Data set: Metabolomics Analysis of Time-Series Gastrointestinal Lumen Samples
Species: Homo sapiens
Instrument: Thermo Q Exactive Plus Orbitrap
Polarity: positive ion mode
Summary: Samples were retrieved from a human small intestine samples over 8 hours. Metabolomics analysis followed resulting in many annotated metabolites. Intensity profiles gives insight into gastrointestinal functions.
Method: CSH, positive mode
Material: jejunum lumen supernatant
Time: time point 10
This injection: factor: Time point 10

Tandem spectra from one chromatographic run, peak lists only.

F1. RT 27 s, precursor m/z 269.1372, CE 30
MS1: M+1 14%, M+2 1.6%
194.1164	1
211.1087	4
227.0498	1
237.1231	1
269.1372	100

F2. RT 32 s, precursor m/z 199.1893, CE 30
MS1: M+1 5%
74.0966	1
83.0857	1
199.1894	100

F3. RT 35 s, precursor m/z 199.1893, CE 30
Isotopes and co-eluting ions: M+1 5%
74.0967	1
199.1895	100

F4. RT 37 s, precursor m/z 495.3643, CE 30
76.0394	6
158.0818	4
201.1643	6
215.1810	3
321.2584	6
339.2696	13
414.3017	100
432.3117	24

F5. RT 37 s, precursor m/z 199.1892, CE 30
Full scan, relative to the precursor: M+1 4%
74.0966	2
100.0760	1
199.1895	100

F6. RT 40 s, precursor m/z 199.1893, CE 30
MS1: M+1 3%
74.0966	1
199.1895	100

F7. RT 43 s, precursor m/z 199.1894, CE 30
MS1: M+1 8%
74.0965	1
83.0858	1
199.1895	100

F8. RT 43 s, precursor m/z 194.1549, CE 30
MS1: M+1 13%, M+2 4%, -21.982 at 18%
98.0604	1
135.0447	6
194.1547	100

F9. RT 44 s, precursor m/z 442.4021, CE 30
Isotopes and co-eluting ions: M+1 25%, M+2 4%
102.1281	100

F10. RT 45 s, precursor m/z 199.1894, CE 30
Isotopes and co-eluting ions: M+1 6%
74.0967	1
199.1895	100

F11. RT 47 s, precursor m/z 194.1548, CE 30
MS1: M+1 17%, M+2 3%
98.0605	1
135.0445	6
194.1547	100

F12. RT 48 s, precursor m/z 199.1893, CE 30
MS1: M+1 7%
74.0966	1
199.1895	100

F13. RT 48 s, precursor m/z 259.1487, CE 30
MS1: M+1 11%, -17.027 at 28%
73.2751	100
107.2667	92

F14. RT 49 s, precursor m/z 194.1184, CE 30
98.0603	6
135.0447	37
194.1203	100

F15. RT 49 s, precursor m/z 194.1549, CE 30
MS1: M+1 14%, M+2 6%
98.0602	1
135.0445	6
194.1547	100

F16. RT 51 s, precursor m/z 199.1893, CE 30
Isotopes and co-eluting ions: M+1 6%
74.0966	1
196.7750	1
199.1894	100

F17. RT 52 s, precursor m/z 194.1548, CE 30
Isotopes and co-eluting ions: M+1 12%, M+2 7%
98.0603	1
135.0445	7
194.1546	100

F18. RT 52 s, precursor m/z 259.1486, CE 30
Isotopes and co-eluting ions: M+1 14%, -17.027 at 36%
77.2361	84
117.2818	75
180.5040	66
202.3340	100

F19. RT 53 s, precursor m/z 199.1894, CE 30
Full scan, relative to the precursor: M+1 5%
74.0967	1
199.1895	100

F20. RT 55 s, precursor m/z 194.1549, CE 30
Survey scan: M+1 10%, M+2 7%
98.0602	1
135.0446	6
194.1547	100

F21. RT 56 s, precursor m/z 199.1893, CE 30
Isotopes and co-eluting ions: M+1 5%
74.0967	1
100.0760	1
199.1894	100

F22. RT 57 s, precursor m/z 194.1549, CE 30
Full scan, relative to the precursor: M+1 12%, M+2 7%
98.0603	1
135.0447	6
194.1547	100

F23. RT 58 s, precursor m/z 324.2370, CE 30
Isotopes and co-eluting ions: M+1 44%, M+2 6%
135.0810	100
200.9795	3
324.2370	34

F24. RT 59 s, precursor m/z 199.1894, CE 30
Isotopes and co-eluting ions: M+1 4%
74.0965	1
199.1895	100

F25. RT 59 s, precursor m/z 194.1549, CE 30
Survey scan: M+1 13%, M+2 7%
98.0604	1
135.0446	6
194.1547	100

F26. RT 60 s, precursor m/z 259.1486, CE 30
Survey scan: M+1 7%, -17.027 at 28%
225.9812	79
245.9810	74
253.0431	100

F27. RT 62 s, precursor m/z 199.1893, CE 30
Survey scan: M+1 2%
74.0967	1
199.1895	100

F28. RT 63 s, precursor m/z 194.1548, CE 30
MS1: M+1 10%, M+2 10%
98.0605	1
135.0447	6
194.1548	100

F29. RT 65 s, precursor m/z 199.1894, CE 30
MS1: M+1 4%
74.0967	1
199.1895	100

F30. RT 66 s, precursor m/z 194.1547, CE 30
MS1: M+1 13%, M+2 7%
98.0602	1
135.0445	6
194.1547	100
